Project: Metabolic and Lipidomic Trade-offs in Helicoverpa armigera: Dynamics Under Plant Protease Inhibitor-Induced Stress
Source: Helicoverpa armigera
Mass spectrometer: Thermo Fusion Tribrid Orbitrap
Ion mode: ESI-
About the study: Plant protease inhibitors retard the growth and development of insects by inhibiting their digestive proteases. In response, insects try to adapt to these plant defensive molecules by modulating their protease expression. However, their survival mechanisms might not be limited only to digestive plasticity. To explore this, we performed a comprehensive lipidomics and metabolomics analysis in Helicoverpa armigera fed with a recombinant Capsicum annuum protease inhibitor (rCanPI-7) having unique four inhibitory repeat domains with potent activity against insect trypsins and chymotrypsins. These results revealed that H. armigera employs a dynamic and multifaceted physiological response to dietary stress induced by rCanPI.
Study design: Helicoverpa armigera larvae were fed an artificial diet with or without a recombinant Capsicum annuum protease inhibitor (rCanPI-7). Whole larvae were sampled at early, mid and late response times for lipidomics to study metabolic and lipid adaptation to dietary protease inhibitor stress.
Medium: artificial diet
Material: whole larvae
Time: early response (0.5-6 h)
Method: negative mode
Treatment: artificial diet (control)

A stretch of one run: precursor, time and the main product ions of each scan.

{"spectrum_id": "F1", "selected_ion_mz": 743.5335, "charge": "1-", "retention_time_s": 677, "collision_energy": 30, "peaks": [[285.2708, 15], [284.2674, 15], [283.2523, 31], [282.2532, 57], [281.2497, 17], [281.2388, 38], [280.2369, 100], [279.2341, 86], [278.2207, 52], [277.2175, 30]]}

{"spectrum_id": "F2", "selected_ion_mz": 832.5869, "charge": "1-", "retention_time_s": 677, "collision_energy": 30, "peaks": [[772.5651, 25], [770.5602, 7], [285.2596, 6], [284.2567, 28], [283.2548, 70], [282.2536, 82], [281.2490, 44], [281.2382, 33], [280.2362, 100], [279.2327, 64]]}

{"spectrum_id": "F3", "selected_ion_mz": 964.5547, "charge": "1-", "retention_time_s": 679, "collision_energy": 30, "peaks": [[281.2489, 3], [279.2324, 3], [112.9854, 100]]}

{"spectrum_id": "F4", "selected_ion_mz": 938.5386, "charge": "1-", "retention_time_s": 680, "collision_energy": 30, "peaks": [[514.7889, 4], [279.2332, 6], [250.2138, 4], [112.9854, 100]]}

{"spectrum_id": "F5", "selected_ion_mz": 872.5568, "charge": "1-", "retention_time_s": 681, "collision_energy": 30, "peaks": [[604.1736, 6], [593.2333, 5], [296.1674, 5], [279.2322, 13], [150.1456, 6], [119.0519, 4], [113.9885, 8], [112.9854, 100], [90.0009, 5], [89.0241, 7]]}

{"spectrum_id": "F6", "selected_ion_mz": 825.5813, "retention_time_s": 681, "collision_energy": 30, "peaks": [[774.1524, 7], [560.2265, 6], [476.9657, 6], [406.7394, 6], [281.2486, 62], [279.2328, 100], [217.7813, 6], [204.2032, 7], [136.8399, 6], [83.9841, 6]]}

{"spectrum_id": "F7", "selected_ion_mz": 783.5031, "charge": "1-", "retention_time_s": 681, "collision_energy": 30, "peaks": [[703.0611, 6], [632.8596, 7], [453.2845, 7], [412.8709, 6], [385.1588, 6], [280.2361, 87], [279.2326, 100], [256.2366, 25], [255.2333, 44]]}

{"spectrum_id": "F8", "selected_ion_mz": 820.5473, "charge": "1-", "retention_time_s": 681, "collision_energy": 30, "peaks": [[768.5577, 7], [282.2522, 15], [281.2489, 87], [280.2370, 16], [279.2328, 100], [148.8516, 5], [148.8434, 8], [148.8341, 16], [148.8247, 8], [148.8162, 7]]}

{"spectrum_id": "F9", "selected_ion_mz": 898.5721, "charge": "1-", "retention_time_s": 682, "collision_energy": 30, "peaks": [[279.2317, 4], [114.9896, 4], [113.9885, 9], [112.9854, 100]]}

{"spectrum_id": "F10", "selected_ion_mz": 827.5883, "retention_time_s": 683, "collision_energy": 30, "peaks": [[767.5425, 7], [505.3127, 3], [504.3086, 3], [281.2489, 4], [280.2362, 66], [279.2328, 100], [277.2170, 4]]}

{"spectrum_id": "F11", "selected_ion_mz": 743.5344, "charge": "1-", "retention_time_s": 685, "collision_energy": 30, "peaks": [[479.2958, 3], [283.2560, 5], [282.2520, 88], [281.2490, 100], [280.2366, 20], [279.2337, 20], [278.2213, 6], [277.2177, 4], [140.0117, 4]]}

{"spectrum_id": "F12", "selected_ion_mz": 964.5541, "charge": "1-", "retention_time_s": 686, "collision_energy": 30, "peaks": [[112.9854, 100]]}

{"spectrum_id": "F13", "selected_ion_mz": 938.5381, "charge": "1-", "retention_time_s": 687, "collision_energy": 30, "peaks": [[775.3351, 5], [677.2414, 5], [368.8953, 5], [300.2530, 4], [225.7753, 4], [186.2379, 5], [180.9733, 6], [112.9854, 100]]}

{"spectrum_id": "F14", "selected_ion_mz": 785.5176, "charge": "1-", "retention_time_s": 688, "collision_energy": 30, "peaks": [[717.5253, 15], [453.2808, 6], [452.2783, 4], [282.2519, 83], [281.2485, 100], [279.2332, 6], [256.2362, 21], [255.2328, 37]]}

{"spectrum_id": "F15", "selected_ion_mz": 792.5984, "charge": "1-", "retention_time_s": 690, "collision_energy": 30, "peaks": [[732.5740, 100], [731.5701, 5], [724.5291, 5], [464.3143, 5], [279.2328, 36], [277.2172, 58], [255.2328, 6], [169.0465, 3], [168.0429, 38], [78.9588, 7]]}

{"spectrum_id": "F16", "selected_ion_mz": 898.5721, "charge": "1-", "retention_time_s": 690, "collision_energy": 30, "peaks": [[725.2432, 6], [539.2881, 6], [528.9493, 5], [406.7489, 7], [274.1081, 6], [273.3331, 5], [133.0958, 6], [114.9894, 5], [112.9855, 100]]}

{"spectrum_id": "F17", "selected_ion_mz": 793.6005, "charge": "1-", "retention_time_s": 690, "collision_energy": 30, "peaks": [[733.5788, 100], [732.5742, 7], [725.5328, 11], [280.2361, 25], [279.2329, 37], [278.2207, 45], [277.2172, 69], [255.2327, 8], [168.0429, 41], [78.9588, 10]]}

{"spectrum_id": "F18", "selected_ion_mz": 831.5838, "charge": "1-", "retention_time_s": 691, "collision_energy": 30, "peaks": [[771.5649, 26], [284.2568, 9], [283.2534, 43], [282.2529, 88], [281.2485, 63], [281.2368, 14], [280.2365, 100], [279.2340, 72], [278.2208, 28], [277.2176, 21]]}

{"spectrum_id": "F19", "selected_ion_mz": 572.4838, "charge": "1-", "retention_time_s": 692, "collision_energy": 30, "peaks": [[302.1322, 100], [242.7899, 93], [219.0357, 84], [176.7865, 85], [164.0252, 86], [136.8592, 82]]}

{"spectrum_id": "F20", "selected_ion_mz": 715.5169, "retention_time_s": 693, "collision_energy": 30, "peaks": [[453.2821, 3], [452.2787, 3], [280.2363, 78], [279.2328, 100], [256.2363, 24], [255.2329, 38], [196.0372, 3], [140.0116, 5]]}

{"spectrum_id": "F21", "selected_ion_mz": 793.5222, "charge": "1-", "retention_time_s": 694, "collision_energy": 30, "peaks": [[733.5778, 100], [732.5743, 11], [725.5327, 10], [464.3132, 8], [280.2361, 21], [279.2325, 28], [278.2206, 53], [277.2173, 63], [168.0431, 36], [78.9586, 7]]}

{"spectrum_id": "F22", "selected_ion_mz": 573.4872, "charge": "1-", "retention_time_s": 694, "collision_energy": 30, "peaks": [[522.9683, 93], [406.2575, 100], [199.1165, 84], [108.0039, 85]]}

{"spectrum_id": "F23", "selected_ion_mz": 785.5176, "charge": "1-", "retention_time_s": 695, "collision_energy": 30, "peaks": [[770.5407, 4], [717.5264, 14], [453.2812, 4], [452.2790, 6], [282.2518, 90], [281.2484, 100], [279.2327, 13], [256.2362, 21], [255.2329, 41], [140.0112, 6]]}

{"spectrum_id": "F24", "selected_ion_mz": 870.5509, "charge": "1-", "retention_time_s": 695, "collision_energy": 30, "peaks": [[279.2327, 12], [112.9854, 100]]}

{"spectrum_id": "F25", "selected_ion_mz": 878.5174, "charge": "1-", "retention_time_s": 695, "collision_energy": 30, "peaks": [[742.5381, 33], [480.3091, 6], [283.2640, 29], [281.2485, 34], [279.2327, 100]]}

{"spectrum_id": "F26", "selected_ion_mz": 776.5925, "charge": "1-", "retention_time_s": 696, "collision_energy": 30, "peaks": [[716.5700, 100], [715.5670, 16], [714.5609, 9], [281.2485, 13], [255.2324, 11], [253.2173, 19], [227.2013, 8], [168.0429, 20], [148.8387, 12], [148.8280, 10]]}

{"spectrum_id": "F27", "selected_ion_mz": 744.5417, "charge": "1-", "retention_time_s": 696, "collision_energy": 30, "peaks": [[744.5460, 6], [481.3132, 4], [285.2705, 15], [284.2675, 35], [283.2635, 24], [282.2519, 32], [281.2392, 33], [280.2364, 100], [279.2331, 90], [140.0117, 5]]}

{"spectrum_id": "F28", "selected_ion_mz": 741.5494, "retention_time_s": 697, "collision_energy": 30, "peaks": [[284.2677, 11], [283.2643, 13], [282.2518, 45], [281.2485, 59], [280.2362, 74], [279.2328, 100], [278.2205, 24], [277.2172, 31], [196.0378, 4], [140.0115, 7]]}

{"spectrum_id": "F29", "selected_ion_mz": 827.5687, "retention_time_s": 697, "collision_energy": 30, "peaks": [[767.5418, 4], [283.2640, 4], [281.2487, 8], [280.2361, 59], [279.2327, 100], [277.2176, 5]]}

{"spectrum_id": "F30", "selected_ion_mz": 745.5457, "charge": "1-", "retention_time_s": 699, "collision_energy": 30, "peaks": [[286.2728, 7], [285.2707, 21], [284.2684, 31], [283.2640, 16], [283.2537, 7], [282.2521, 21], [282.2395, 10], [281.2373, 50], [280.2362, 100], [279.2328, 66]]}

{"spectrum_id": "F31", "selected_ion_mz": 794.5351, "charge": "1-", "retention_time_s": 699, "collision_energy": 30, "peaks": [[734.5858, 10], [726.5443, 13], [466.3301, 10], [448.3197, 4], [279.2335, 14], [277.2171, 100], [168.0434, 4]]}

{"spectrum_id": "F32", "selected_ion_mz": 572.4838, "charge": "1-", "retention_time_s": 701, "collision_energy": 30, "peaks": [[521.4296, 23], [406.2436, 23], [270.0063, 21], [241.5953, 20], [173.4925, 100], [173.4829, 96], [150.7280, 18], [89.8333, 20]]}

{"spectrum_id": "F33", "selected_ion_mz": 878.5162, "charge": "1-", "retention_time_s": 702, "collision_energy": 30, "peaks": [[742.5389, 30], [480.3087, 5], [283.2640, 27], [281.2484, 22], [279.2328, 100]]}

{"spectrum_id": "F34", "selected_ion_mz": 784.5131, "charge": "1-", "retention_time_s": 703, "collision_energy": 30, "peaks": [[716.5242, 12], [281.2485, 100], [279.2332, 5], [277.2171, 7], [255.2329, 30]]}

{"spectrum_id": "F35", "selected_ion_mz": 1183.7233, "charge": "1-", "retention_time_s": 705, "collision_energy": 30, "peaks": [[693.4506, 7], [433.2351, 17], [431.2195, 11], [415.2255, 10], [406.8285, 7], [406.7934, 6], [279.2328, 47], [277.2172, 20], [152.9956, 100], [78.9586, 8]]}

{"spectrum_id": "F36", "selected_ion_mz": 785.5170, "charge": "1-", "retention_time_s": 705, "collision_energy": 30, "peaks": [[717.5268, 21], [533.6729, 11], [305.6693, 9], [282.2520, 87], [281.2487, 100], [279.2328, 34], [256.2360, 23], [255.2325, 37], [170.1389, 10], [121.0231, 10]]}

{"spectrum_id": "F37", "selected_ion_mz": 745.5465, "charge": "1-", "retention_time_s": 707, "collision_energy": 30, "peaks": [[745.5507, 6], [285.2704, 22], [284.2682, 29], [283.2668, 18], [282.2526, 16], [282.2402, 10], [281.2372, 56], [280.2362, 100], [279.2327, 63], [140.0113, 6]]}

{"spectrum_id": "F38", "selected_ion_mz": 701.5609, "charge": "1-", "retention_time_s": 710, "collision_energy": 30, "peaks": [[701.5605, 100], [283.2646, 6], [282.2522, 6], [281.2485, 8], [255.2327, 5], [254.2207, 17], [253.2172, 23], [140.0116, 36], [78.9589, 7], [77.9502, 3]]}

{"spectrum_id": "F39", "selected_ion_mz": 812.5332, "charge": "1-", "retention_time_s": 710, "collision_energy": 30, "peaks": [[284.2683, 20], [283.2654, 22], [282.2523, 14], [281.2395, 19], [280.2361, 54], [279.2328, 100], [277.2173, 30], [148.8451, 15], [148.8376, 18], [148.8293, 21]]}

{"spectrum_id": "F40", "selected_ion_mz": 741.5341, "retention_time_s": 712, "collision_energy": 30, "peaks": [[540.8560, 3], [284.2677, 10], [283.2639, 10], [282.2521, 39], [281.2483, 48], [280.2362, 87], [279.2329, 100], [278.2208, 26], [277.2170, 39], [171.0986, 4]]}

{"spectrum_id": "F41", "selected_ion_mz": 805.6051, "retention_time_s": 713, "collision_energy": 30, "peaks": [[745.5676, 19], [481.3131, 4], [480.3091, 3], [282.2518, 72], [281.2486, 100], [256.2362, 40], [255.2330, 68], [168.0430, 10]]}

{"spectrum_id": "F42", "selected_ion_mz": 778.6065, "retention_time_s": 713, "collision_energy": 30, "peaks": [[718.5867, 91], [717.5807, 11], [716.5803, 9], [255.2328, 100], [227.2014, 4], [169.0465, 3], [168.0430, 13]]}

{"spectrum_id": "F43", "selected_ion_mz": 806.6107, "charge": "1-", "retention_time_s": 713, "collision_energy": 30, "peaks": [[746.5892, 38], [481.3134, 5], [283.2548, 39], [282.2519, 100], [281.2485, 100], [257.2393, 20], [256.2363, 62], [255.2329, 70], [224.0692, 3], [168.0429, 21]]}

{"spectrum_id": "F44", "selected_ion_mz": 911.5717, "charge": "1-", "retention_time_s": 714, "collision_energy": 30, "peaks": [[715.5759, 24], [322.7186, 3], [148.8581, 3], [148.8503, 5], [148.8427, 7], [148.8349, 14], [148.8262, 8], [148.8187, 6], [148.8114, 5], [112.9854, 100]]}

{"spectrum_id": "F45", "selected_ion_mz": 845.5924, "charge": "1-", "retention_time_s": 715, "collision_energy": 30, "peaks": [[717.5829, 22], [672.8679, 5], [437.1079, 6], [286.9276, 4], [281.3401, 5], [176.9124, 5], [114.9896, 6], [113.9888, 8], [112.9854, 100]]}

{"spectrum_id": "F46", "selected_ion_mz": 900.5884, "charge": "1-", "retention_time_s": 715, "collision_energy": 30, "peaks": [[673.8973, 5], [527.2042, 4], [456.4755, 4], [407.0106, 5], [406.9808, 6], [286.7951, 5], [237.1808, 5], [140.8370, 4], [113.9886, 10], [112.9854, 100]]}

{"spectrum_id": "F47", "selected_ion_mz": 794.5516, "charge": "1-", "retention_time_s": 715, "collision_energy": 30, "peaks": [[734.5892, 3], [726.5444, 10], [464.3143, 9], [446.3036, 4], [281.2484, 12], [279.2328, 100], [277.2174, 4], [255.2330, 5]]}

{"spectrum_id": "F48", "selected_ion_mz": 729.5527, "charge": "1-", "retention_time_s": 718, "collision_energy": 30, "peaks": [[729.5569, 11], [466.3213, 10], [465.3189, 7], [302.1683, 5], [301.1653, 9], [282.2532, 8], [282.2412, 12], [281.2371, 48], [280.2362, 100], [279.2329, 74]]}

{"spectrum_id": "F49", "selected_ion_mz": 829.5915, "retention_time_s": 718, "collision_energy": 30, "peaks": [[769.5584, 17], [284.2675, 4], [283.2637, 7], [282.2518, 55], [281.2484, 98], [280.2362, 63], [279.2328, 100], [278.2211, 8], [277.2172, 14], [168.0430, 6]]}

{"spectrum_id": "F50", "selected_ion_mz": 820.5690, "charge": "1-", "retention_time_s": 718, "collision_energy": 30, "peaks": [[770.5690, 8], [760.5975, 5], [490.3296, 3], [283.2641, 28], [281.2484, 31], [279.2328, 100], [168.0426, 4]]}

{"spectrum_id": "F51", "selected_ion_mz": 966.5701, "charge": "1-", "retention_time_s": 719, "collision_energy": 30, "peaks": [[279.2318, 4], [112.9854, 100]]}

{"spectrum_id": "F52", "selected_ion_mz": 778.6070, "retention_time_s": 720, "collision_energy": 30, "peaks": [[718.5869, 100], [717.5818, 14], [716.5797, 10], [255.2329, 61], [169.0462, 4], [168.0430, 16], [78.9586, 4]]}

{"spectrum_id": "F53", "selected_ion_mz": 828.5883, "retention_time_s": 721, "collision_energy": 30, "peaks": [[768.5547, 12], [506.3241, 3], [504.3091, 3], [283.2641, 6], [281.2485, 93], [279.2328, 100], [277.2172, 15], [224.0694, 3]]}

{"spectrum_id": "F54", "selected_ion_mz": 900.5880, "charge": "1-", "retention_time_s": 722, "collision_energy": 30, "peaks": [[646.3763, 3], [495.6732, 3], [407.4908, 5], [407.4611, 3], [396.9701, 3], [176.0076, 3], [113.9886, 8], [112.9854, 100]]}

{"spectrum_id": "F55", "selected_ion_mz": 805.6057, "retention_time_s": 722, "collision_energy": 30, "peaks": [[745.5747, 21], [481.3131, 4], [480.3093, 3], [282.2519, 71], [281.2485, 100], [256.2363, 37], [255.2329, 66], [168.0429, 12]]}

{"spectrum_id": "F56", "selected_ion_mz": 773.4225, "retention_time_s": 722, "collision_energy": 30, "peaks": [[713.5603, 71], [301.1660, 100], [217.0719, 4], [168.0430, 16], [78.9586, 3]]}

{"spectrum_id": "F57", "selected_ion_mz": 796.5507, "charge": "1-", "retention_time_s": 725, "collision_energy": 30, "peaks": [[728.5587, 13], [466.3297, 8], [448.3197, 3], [280.2359, 7], [279.2327, 100]]}

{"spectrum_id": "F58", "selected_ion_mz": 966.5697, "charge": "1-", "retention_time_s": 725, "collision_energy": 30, "peaks": [[279.2330, 3], [180.9724, 5], [112.9854, 100]]}

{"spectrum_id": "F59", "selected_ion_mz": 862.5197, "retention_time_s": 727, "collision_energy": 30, "peaks": [[726.5432, 24], [554.9097, 3], [464.3151, 14], [279.2326, 100], [153.8188, 3]]}

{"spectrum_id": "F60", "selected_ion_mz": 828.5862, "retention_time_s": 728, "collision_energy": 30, "peaks": [[768.5546, 11], [506.3224, 4], [504.3098, 4], [283.2643, 6], [281.2484, 95], [279.2327, 100], [277.2172, 16], [168.0429, 4]]}

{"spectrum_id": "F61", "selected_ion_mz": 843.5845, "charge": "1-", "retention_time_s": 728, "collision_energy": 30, "peaks": [[715.5754, 21], [112.9854, 100]]}

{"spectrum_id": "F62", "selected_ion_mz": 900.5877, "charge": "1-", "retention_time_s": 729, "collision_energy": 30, "peaks": [[588.1227, 3], [419.8251, 3], [279.2330, 5], [147.0899, 3], [114.9894, 8], [113.9886, 8], [112.9854, 100]]}

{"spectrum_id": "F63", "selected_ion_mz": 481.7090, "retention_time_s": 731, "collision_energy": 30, "peaks": [[421.0701, 57], [409.3121, 100], [399.2785, 64], [373.4461, 59], [315.2115, 59], [169.1817, 58], [110.0453, 57]]}

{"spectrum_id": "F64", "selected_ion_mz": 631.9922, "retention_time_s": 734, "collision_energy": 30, "peaks": [[585.5554, 100], [517.7075, 34], [350.6709, 30], [348.1323, 30], [324.2849, 31], [144.1371, 25], [137.0344, 25], [114.9524, 38]]}

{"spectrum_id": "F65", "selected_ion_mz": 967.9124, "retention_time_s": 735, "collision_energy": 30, "peaks": [[279.2332, 3], [180.9732, 4], [112.9854, 100]]}

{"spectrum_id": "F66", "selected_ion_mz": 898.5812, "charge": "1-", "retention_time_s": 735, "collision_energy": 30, "peaks": [[279.2325, 6], [112.9853, 100]]}

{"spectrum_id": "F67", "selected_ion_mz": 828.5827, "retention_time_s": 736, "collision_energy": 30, "peaks": [[768.5540, 12], [506.3245, 5], [504.3098, 3], [283.2638, 9], [281.2484, 94], [279.2328, 100], [277.2173, 18], [168.0426, 4]]}

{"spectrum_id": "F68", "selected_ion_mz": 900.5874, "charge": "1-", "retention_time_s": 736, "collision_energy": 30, "peaks": [[279.2328, 7], [271.0761, 4], [219.7836, 4], [219.7711, 4], [124.8399, 4], [114.9895, 5], [113.9885, 7], [112.9854, 100], [76.9943, 4]]}

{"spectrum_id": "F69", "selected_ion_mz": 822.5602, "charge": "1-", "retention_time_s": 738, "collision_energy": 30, "peaks": [[762.6124, 15], [754.5774, 13], [494.3596, 8], [283.2644, 13], [281.2484, 5], [280.2360, 6], [279.2332, 44], [278.2208, 4], [277.2172, 100], [168.0426, 6]]}

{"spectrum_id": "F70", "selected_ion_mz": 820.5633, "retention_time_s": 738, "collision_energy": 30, "peaks": [[760.6053, 100], [759.6011, 5], [283.2653, 10], [282.2520, 7], [281.2485, 12], [279.2328, 34], [277.2171, 20], [269.2485, 5], [168.0429, 37], [78.9588, 6]]}

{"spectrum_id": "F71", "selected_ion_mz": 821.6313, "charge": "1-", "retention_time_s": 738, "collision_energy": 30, "peaks": [[761.6084, 100], [760.6044, 10], [283.2644, 8], [281.2481, 9], [280.2361, 21], [279.2328, 35], [278.2206, 13], [277.2172, 19], [169.0463, 7], [168.0429, 33]]}

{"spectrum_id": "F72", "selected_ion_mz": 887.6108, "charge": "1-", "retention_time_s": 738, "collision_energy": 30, "peaks": [[806.3359, 4], [759.6033, 28], [756.9990, 4], [524.6399, 4], [409.0543, 4], [406.7743, 4], [258.7599, 4], [234.0041, 4], [168.0432, 5], [112.9854, 100]]}

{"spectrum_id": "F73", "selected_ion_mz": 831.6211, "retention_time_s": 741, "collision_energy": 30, "peaks": [[771.5977, 22], [509.3441, 4], [508.3407, 3], [284.2675, 24], [283.2640, 35], [282.2519, 14], [281.2485, 23], [280.2362, 65], [279.2329, 100], [168.0429, 13]]}

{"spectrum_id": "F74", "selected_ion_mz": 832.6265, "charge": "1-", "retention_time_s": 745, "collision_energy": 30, "peaks": [[772.6064, 62], [285.2705, 12], [284.2675, 37], [283.2652, 33], [282.2518, 21], [281.2500, 13], [281.2385, 24], [280.2362, 97], [279.2328, 100], [168.0429, 29]]}

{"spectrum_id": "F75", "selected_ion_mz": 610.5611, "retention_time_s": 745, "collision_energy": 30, "peaks": [[564.5356, 100], [534.5258, 14], [532.5101, 9], [380.3530, 7], [364.3583, 37], [339.3267, 7], [338.3429, 12], [321.3160, 9], [207.1753, 11], [181.1596, 9]]}

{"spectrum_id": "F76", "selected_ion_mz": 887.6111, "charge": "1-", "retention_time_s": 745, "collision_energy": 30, "peaks": [[759.6019, 31], [559.1669, 4], [448.4680, 4], [406.4879, 4], [258.8053, 4], [210.7505, 4], [168.0425, 6], [117.1276, 4], [112.9854, 100], [88.0666, 4]]}

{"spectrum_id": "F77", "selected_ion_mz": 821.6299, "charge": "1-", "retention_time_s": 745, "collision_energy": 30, "peaks": [[771.5947, 8], [761.6092, 100], [283.2644, 7], [282.2518, 8], [281.2480, 8], [280.2365, 19], [279.2327, 31], [277.2168, 9], [168.0428, 43], [78.9586, 8]]}

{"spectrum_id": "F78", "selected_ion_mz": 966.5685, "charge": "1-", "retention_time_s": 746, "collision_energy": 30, "peaks": [[281.2499, 3], [112.9854, 100]]}

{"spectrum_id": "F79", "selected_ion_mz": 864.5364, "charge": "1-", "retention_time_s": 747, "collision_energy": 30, "peaks": [[758.9573, 3], [728.5600, 43], [464.3152, 8], [281.2486, 100], [279.2327, 36], [277.2177, 3], [253.2166, 3], [81.0747, 3]]}

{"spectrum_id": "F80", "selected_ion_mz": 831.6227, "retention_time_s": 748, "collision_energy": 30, "peaks": [[771.6010, 27], [509.3441, 5], [508.3408, 3], [284.2675, 22], [283.2641, 37], [282.2519, 14], [281.2484, 23], [280.2362, 64], [279.2328, 100], [168.0429, 17]]}

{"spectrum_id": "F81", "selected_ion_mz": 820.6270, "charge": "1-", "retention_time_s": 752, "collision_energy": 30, "peaks": [[760.6054, 100], [759.6040, 5], [283.2657, 9], [282.2515, 7], [281.2484, 13], [279.2327, 40], [277.2173, 12], [270.2513, 4], [168.0429, 38], [78.9588, 9]]}

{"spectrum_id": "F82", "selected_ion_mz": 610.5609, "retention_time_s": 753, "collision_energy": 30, "peaks": [[564.5357, 100], [534.5259, 19], [532.5111, 8], [380.3531, 9], [364.3584, 43], [339.3270, 10], [338.3430, 12], [321.3166, 10], [207.1755, 11], [181.1595, 11]]}

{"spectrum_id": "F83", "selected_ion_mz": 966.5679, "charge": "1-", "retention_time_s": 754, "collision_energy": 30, "peaks": [[795.1698, 4], [781.2679, 4], [664.2933, 4], [631.6440, 4], [386.9919, 5], [251.0049, 4], [207.9551, 4], [188.0955, 5], [112.9855, 100]]}

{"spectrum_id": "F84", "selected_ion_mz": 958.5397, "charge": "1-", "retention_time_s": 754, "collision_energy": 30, "peaks": [[754.5751, 30], [492.3456, 11], [279.2328, 100], [112.9856, 10]]}

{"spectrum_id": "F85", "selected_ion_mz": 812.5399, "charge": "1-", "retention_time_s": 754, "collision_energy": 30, "peaks": [[754.5774, 12], [744.5560, 6], [492.3481, 9], [480.3114, 4], [474.3373, 7], [283.2639, 22], [281.2486, 80], [279.2328, 100], [212.2161, 3], [100.9330, 3]]}

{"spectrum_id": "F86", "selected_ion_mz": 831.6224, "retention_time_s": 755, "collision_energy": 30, "peaks": [[771.5960, 19], [509.3443, 4], [508.3401, 3], [284.2674, 22], [283.2640, 34], [282.2518, 13], [281.2484, 20], [280.2362, 62], [279.2328, 100], [168.0429, 12]]}

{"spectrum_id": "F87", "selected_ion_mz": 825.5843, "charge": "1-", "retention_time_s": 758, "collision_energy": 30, "peaks": [[757.5932, 22], [495.3637, 7], [494.3608, 6], [477.3556, 3], [280.2362, 71], [279.2328, 100]]}

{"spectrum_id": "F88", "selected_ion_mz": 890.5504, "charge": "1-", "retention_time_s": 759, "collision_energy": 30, "peaks": [[754.5756, 25], [492.3456, 8], [474.3348, 3], [279.2327, 100], [112.9849, 4], [102.9567, 6]]}

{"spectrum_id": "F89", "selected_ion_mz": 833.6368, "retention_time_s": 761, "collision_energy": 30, "peaks": [[773.6156, 28], [509.3438, 4], [508.3406, 3], [284.2674, 30], [283.2640, 46], [282.2518, 66], [281.2485, 100], [168.0429, 14]]}

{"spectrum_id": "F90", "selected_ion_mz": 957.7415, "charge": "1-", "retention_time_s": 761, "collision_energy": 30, "peaks": [[662.5886, 58], [442.3320, 55], [407.3720, 54], [390.2161, 51], [180.0612, 49], [169.0298, 53], [112.9855, 100], [102.9569, 63]]}

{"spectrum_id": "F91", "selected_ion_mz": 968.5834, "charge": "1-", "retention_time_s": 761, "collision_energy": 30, "peaks": [[147.9658, 3], [112.9854, 100]]}

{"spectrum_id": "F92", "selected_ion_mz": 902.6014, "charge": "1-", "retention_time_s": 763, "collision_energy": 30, "peaks": [[774.6213, 6], [748.7166, 4], [723.4433, 5], [706.8727, 5], [462.8568, 5], [346.0758, 5], [257.8659, 5], [231.0846, 4], [155.8594, 5], [112.9853, 100]]}

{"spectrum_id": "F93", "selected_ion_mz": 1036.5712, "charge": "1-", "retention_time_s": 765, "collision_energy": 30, "peaks": [[654.9570, 5], [180.9730, 12], [148.8744, 5], [148.8563, 5], [148.8466, 9], [148.8372, 14], [148.8271, 14], [148.8173, 9], [148.8081, 6], [112.9854, 100]]}

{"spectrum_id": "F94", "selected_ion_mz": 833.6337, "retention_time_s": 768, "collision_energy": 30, "peaks": [[773.6117, 19], [509.3434, 4], [508.3407, 3], [284.2673, 29], [283.2639, 45], [282.2518, 63], [281.2485, 100], [168.0429, 10]]}

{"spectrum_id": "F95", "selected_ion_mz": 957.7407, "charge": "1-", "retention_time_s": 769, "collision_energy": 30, "peaks": [[148.8738, 21], [148.8565, 41], [148.8466, 52], [148.8380, 99], [148.8280, 100], [148.8190, 48], [148.8102, 41], [144.9143, 23], [112.9852, 56], [102.9564, 27]]}

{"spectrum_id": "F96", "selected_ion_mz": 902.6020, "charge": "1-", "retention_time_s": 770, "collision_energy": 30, "peaks": [[432.4386, 5], [325.7246, 5], [225.8189, 5], [217.1096, 6], [175.8795, 5], [145.9903, 4], [113.9887, 8], [112.9854, 100], [94.9755, 4], [93.9583, 4]]}

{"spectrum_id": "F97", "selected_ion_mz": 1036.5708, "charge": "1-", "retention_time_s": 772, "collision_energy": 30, "peaks": [[991.2711, 4], [903.4053, 4], [822.5745, 4], [480.4348, 4], [439.4328, 4], [406.3589, 6], [180.9732, 11], [133.0854, 4], [118.9851, 4], [112.9854, 100]]}

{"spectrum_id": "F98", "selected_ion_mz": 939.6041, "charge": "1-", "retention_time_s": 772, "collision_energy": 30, "peaks": [[743.6044, 23], [437.1491, 4], [335.7108, 4], [180.9727, 6], [130.8820, 3], [112.9854, 100], [93.8820, 3]]}

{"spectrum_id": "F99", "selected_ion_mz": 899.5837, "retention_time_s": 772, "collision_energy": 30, "peaks": [[853.6216, 10], [842.1714, 11], [748.0135, 9], [240.9300, 13], [210.9671, 10], [112.9854, 100], [84.0862, 9]]}

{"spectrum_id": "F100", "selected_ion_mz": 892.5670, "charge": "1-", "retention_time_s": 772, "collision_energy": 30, "peaks": [[756.5911, 38], [281.2487, 22], [279.2328, 100], [148.8590, 8], [148.8491, 10], [148.8403, 15], [148.8305, 22], [148.8214, 11], [148.8126, 7], [104.9536, 10]]}

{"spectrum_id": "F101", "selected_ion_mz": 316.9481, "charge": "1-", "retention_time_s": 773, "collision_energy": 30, "peaks": [[112.9854, 100]]}

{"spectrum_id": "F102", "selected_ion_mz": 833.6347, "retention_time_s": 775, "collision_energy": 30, "peaks": [[773.6118, 19], [509.3448, 5], [508.3407, 3], [284.2675, 28], [283.2641, 43], [282.2519, 63], [281.2486, 100], [168.0430, 10]]}

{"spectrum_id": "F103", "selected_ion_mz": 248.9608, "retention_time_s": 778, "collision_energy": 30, "peaks": [[173.4920, 8], [173.4826, 5], [112.9854, 100]]}

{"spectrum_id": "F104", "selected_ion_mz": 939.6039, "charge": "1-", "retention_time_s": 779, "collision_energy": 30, "peaks": [[886.1682, 4], [743.6083, 22], [619.1093, 4], [566.8555, 4], [427.0080, 5], [403.8728, 4], [281.1691, 5], [224.0629, 4], [180.9730, 6], [112.9854, 100]]}

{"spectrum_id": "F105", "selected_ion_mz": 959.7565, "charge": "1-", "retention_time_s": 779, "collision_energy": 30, "peaks": [[586.8833, 34], [426.7193, 32], [279.2331, 100], [271.8945, 28], [185.2120, 26], [102.9564, 100]]}

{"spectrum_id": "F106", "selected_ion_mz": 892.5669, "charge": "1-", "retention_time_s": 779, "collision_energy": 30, "peaks": [[756.5902, 45], [494.3596, 6], [411.0971, 5], [326.1358, 6], [291.3298, 6], [281.2486, 100], [279.2328, 68], [178.0127, 5], [112.9850, 6], [104.9538, 8]]}

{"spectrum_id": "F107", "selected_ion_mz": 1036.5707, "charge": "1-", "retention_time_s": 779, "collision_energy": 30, "peaks": [[919.7780, 7], [797.9403, 6], [756.9017, 6], [693.5303, 6], [426.7796, 6], [351.0215, 7], [281.2483, 5], [180.9727, 11], [112.9854, 100], [96.1151, 6]]}

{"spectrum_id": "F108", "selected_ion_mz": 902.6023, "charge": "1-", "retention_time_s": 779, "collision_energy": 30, "peaks": [[478.2493, 12], [149.9534, 11], [127.8431, 11], [112.9854, 100]]}

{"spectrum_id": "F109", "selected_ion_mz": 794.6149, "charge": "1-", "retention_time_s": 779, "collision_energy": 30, "peaks": [[744.6114, 90], [279.2323, 23], [244.9917, 11], [168.0430, 20], [148.8470, 14], [148.8394, 28], [148.8302, 47], [148.8217, 23], [148.8136, 18], [112.9854, 100]]}

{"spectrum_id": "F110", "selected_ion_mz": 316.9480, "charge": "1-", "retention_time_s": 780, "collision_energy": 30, "peaks": [[112.9854, 100]]}

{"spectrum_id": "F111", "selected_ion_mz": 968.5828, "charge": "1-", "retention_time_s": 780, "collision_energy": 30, "peaks": [[955.6696, 4], [879.3107, 5], [873.9525, 5], [726.5120, 4], [557.1914, 5], [419.0442, 5], [406.4526, 4], [191.1023, 5], [141.8789, 4], [112.9854, 100]]}

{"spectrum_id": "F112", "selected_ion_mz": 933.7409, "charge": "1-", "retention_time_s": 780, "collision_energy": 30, "peaks": [[395.1021, 100], [369.4033, 97], [345.7184, 75], [343.9676, 92]]}

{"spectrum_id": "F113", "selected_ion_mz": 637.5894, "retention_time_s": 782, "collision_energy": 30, "peaks": [[637.5979, 92], [618.5999, 61], [606.7446, 59], [591.5846, 100], [475.0216, 62], [466.3919, 56], [103.9218, 79], [85.9533, 61]]}

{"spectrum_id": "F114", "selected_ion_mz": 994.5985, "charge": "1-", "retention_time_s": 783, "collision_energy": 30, "peaks": [[406.1358, 10], [179.1545, 7], [112.9854, 100], [93.1062, 7], [91.8649, 7]]}

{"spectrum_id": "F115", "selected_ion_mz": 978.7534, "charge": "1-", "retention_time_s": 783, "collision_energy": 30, "peaks": [[978.7529, 12], [281.2484, 72], [279.2329, 100], [255.2335, 39], [148.8508, 13], [148.8437, 19], [148.8368, 27], [148.8286, 26], [148.8215, 19], [148.8145, 14]]}

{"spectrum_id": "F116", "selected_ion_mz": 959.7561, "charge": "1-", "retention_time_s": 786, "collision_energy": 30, "peaks": [[445.0720, 46], [380.7252, 42], [280.2351, 87], [279.2334, 100], [272.3193, 43], [102.9564, 56]]}

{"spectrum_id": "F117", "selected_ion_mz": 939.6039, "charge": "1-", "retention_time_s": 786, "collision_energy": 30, "peaks": [[743.6033, 29], [557.1860, 6], [406.9026, 8], [401.3137, 6], [330.1991, 6], [249.1224, 6], [207.7794, 6], [115.0926, 6], [112.9854, 100], [95.0868, 7]]}

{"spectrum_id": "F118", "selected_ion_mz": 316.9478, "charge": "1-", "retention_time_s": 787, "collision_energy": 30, "peaks": [[112.9853, 100]]}
